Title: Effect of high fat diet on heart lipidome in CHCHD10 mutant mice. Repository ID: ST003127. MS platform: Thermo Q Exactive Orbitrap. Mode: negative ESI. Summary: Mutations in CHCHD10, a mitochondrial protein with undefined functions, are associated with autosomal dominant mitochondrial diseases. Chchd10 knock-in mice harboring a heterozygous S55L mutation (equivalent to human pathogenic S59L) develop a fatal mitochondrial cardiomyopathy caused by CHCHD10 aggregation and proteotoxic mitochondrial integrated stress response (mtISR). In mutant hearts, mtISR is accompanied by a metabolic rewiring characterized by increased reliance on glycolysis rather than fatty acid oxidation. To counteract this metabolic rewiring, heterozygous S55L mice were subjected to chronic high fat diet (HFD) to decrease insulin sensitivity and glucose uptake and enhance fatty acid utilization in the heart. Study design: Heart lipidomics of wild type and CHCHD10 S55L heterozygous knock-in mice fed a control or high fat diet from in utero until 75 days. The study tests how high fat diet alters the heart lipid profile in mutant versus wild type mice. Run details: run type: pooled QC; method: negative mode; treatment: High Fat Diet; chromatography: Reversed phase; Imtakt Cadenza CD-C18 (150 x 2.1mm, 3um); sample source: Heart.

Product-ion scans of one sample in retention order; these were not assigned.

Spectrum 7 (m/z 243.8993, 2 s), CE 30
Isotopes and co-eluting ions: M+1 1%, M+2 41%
strong (>30%): 61.9880 197.9065 243.8993
medium (5-30%): 103.9200

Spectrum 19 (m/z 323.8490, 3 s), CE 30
strong (>30%): 64.4991 64.9226 75.3312 76.5691 91.8089 94.1208 235.1687

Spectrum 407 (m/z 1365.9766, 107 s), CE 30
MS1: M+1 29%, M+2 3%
strong (>30%): 76.2430 84.7782 91.8073 118.5930 146.9714 263.6645 734.7823 1173.5679

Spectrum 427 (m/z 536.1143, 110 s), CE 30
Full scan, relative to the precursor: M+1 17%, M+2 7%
strong (>30%): 78.9590 150.0230 357.0894 536.1161
medium (5-30%): 96.9694 245.0444 257.9848 288.7990 322.0451 339.0806 438.1346 523.7850
weak (<5%): 82.9511 438.8251 456.1535

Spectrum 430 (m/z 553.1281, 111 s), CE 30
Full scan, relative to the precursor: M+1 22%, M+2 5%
strong (>30%): 80.9652 246.0441
medium (5-30%): 78.9587 79.9571 96.9692 143.0465 245.0415 306.0763 323.0278 553.1249
weak (<5%): 128.0353 175.1891

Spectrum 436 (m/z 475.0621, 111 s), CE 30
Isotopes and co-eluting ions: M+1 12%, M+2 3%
strong (>30%): 96.9695 229.0120 245.0430
medium (5-30%): 78.9588 138.9802 152.9959 171.0063 211.0017

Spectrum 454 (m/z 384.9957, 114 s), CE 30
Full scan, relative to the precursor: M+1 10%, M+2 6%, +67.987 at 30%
strong (>30%): 78.9590 135.0312 267.0735 384.9957
medium (5-30%): 96.9694 138.9801 192.9908 211.0015

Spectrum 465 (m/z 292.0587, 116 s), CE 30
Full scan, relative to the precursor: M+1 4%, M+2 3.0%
strong (>30%): 124.0073
medium (5-30%): 145.0617 242.0798

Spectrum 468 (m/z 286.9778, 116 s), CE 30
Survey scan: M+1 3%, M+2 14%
strong (>30%): 124.0073

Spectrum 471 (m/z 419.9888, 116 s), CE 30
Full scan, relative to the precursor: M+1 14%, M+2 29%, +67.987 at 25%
strong (>30%): 78.9589 124.0073 346.0567
medium (5-30%): 92.9279 96.9696 104.9536 108.9017 126.0030 135.0318 168.0277 181.9660 183.9630 251.9890 267.0738 344.0323

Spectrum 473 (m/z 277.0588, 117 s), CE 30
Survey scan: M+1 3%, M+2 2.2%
strong (>30%): 124.0073
medium (5-30%): 88.0403

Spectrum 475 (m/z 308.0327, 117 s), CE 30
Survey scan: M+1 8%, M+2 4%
strong (>30%): 124.0073
medium (5-30%): 145.0618
weak (<5%): 127.0512

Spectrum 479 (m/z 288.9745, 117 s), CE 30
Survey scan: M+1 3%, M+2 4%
strong (>30%): 124.0073 126.0032
weak (<5%): 126.0115

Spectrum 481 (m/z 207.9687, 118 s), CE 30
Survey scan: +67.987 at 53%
strong (>30%): 124.0073
weak (<5%): 79.9572

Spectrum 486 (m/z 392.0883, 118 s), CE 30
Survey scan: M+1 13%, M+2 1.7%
strong (>30%): 124.0073
weak (<5%): 79.9572

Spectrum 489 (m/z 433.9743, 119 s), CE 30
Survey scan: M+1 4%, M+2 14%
strong (>30%): 124.0073
medium (5-30%): 271.0040

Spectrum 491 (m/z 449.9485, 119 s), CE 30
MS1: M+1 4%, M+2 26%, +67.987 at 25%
strong (>30%): 124.0073
medium (5-30%): 286.9781

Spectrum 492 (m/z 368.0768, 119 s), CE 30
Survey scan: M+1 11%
strong (>30%): 124.0073
weak (<5%): 79.9572

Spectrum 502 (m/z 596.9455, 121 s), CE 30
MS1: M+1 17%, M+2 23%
strong (>30%): 124.0073
medium (5-30%): 271.0046

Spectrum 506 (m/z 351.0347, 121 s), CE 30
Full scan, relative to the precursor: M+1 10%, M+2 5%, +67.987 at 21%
strong (>30%): 135.0312 267.0734
medium (5-30%): 124.0073

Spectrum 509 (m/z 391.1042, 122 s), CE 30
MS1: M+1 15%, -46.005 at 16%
strong (>30%): 124.0073
medium (5-30%): 79.9573

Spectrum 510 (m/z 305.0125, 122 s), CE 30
strong (>30%): 68.9956 112.9855 267.0734
medium (5-30%): 135.0312

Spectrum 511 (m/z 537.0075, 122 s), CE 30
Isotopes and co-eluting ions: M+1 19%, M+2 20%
strong (>30%): 124.0073
medium (5-30%): 286.9779
weak (<5%): 135.0314 267.0730

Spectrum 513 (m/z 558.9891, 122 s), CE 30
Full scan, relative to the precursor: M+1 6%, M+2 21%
strong (>30%): 124.0073 271.0040

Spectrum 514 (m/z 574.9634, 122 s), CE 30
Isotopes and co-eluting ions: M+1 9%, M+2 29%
strong (>30%): 124.0073
medium (5-30%): 286.9781
weak (<5%): 267.0742

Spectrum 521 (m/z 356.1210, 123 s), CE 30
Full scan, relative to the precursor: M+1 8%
strong (>30%): 89.0244
medium (5-30%): 112.9855

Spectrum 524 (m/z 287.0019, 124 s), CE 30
strong (>30%): 124.0073
medium (5-30%): 112.9855

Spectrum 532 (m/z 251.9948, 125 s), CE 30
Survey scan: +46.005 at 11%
strong (>30%): 124.0073
weak (<5%): 79.9572 89.0244 168.0277

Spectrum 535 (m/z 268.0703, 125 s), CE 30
strong (>30%): 135.0312 136.0353
medium (5-30%): 184.0015

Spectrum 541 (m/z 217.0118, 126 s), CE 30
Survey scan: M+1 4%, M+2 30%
strong (>30%): 89.0244

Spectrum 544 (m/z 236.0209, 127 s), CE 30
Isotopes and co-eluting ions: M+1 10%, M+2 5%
strong (>30%): 124.0073
weak (<5%): 89.0245

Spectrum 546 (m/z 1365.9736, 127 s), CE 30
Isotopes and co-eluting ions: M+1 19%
strong (>30%): 95.0303 161.1646 227.7674 412.9260 523.8610 525.3061 612.5335 888.6194 990.2580

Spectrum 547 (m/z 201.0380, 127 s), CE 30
strong (>30%): 89.0244
weak (<5%): 201.0383

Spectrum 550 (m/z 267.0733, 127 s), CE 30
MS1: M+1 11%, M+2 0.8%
strong (>30%): 135.0312 267.0735

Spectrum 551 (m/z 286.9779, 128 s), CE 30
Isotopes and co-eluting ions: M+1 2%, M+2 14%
strong (>30%): 124.0073
medium (5-30%): 112.9856
weak (<5%): 68.9956 79.9572

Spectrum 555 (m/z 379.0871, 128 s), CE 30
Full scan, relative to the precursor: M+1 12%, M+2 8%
strong (>30%): 135.0310 267.0734
medium (5-30%): 124.0072

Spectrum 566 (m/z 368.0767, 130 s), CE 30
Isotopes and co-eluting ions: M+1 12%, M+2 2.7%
strong (>30%): 124.0073

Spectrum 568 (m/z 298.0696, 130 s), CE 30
strong (>30%): 124.0073 298.0693
medium (5-30%): 78.9590 89.0244 96.9695 118.0510 135.0313
weak (<5%): 151.0266

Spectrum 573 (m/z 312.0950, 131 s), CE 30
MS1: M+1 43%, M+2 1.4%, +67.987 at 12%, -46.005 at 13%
strong (>30%): 134.0472
medium (5-30%): 89.0243
weak (<5%): 266.0887

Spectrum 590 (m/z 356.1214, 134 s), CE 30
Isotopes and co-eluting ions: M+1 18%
strong (>30%): 89.0244

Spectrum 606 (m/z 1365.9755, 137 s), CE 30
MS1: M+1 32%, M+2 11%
strong (>30%): 52.9498 54.1852 55.3847 61.3822 62.2268 63.7870 66.3011 102.0265 969.0914

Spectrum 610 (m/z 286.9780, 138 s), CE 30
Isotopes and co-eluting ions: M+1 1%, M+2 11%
strong (>30%): 124.0073
medium (5-30%): 112.9857

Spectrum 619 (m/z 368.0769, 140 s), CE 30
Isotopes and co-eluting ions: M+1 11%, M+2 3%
strong (>30%): 124.0073

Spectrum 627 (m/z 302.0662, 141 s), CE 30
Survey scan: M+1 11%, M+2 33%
strong (>30%): 242.0799
medium (5-30%): 78.9588 99.9258 128.0350 168.0436

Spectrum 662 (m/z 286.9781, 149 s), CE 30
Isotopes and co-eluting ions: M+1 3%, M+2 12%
strong (>30%): 124.0073
medium (5-30%): 115.9209
weak (<5%): 79.9572

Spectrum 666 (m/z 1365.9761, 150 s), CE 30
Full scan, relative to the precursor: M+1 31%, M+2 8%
strong (>30%): 69.1078 76.9966 108.8671 129.6918 152.4505 176.7227 197.5687 613.2537

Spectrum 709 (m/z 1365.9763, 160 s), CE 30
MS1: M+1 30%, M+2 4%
strong (>30%): 101.0617 167.8045 322.3110 379.8273 383.2383

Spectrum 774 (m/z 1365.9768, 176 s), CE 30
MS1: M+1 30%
strong (>30%): 102.0262 129.0664 131.9172 386.1881 462.4901 748.0579 824.2163 876.3286 898.3630 907.0874 1130.4386 1176.0765

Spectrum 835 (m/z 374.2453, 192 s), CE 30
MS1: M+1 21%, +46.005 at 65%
strong (>30%): 374.2448
weak (<5%): 61.9065 169.8709 225.8007 252.9027 302.2433 357.4076

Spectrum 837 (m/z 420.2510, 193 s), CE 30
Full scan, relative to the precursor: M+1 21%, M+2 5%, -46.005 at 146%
strong (>30%): 374.2447

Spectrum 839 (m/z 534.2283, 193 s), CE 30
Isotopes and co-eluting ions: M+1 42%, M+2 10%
strong (>30%): 115.9207 158.9755

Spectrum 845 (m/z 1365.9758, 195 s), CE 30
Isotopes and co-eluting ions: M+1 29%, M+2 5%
strong (>30%): 52.0329 77.0017 99.0731 177.8258 329.3817 671.6914 729.4170

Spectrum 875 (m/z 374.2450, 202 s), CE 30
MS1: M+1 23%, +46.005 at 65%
strong (>30%): 374.2447
weak (<5%): 115.9206 232.1098 329.0471

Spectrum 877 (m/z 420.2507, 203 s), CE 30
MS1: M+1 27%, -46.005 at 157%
strong (>30%): 374.2447

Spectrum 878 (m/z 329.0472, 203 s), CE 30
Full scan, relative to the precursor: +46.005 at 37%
strong (>30%): 96.9925 105.0174 155.0144 231.0125 309.0398 329.0462
medium (5-30%): 94.9971 110.9777 152.9842 175.0203 211.0067

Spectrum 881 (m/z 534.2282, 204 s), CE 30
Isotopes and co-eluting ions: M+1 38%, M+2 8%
strong (>30%): 115.9207 158.9753
weak (<5%): 100.9333

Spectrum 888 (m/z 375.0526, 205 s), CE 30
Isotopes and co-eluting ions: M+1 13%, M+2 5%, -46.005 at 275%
strong (>30%): 155.0143 231.0126 309.0414 329.0470
medium (5-30%): 96.9927 105.0175 133.0124 152.9843 175.0204 211.0068 311.0377
weak (<5%): 289.0358

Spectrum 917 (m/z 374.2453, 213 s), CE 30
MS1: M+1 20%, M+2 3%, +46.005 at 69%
strong (>30%): 374.2446
medium (5-30%): 309.0408 329.0468
weak (<5%): 75.1096 96.9922 175.0219 211.0503 301.0511

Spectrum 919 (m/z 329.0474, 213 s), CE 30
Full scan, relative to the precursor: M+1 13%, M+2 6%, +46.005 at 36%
strong (>30%): 96.9926 105.0175 155.0143 211.0064 231.0122 309.0389 329.0478
medium (5-30%): 94.9972 101.1330 109.8748 131.0174 152.9847 173.0267 196.8973

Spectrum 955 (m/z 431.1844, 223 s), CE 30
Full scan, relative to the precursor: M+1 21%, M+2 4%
strong (>30%): 65.7509 76.9866 91.8062 97.0035 101.5798 102.2334 115.6645 129.1853
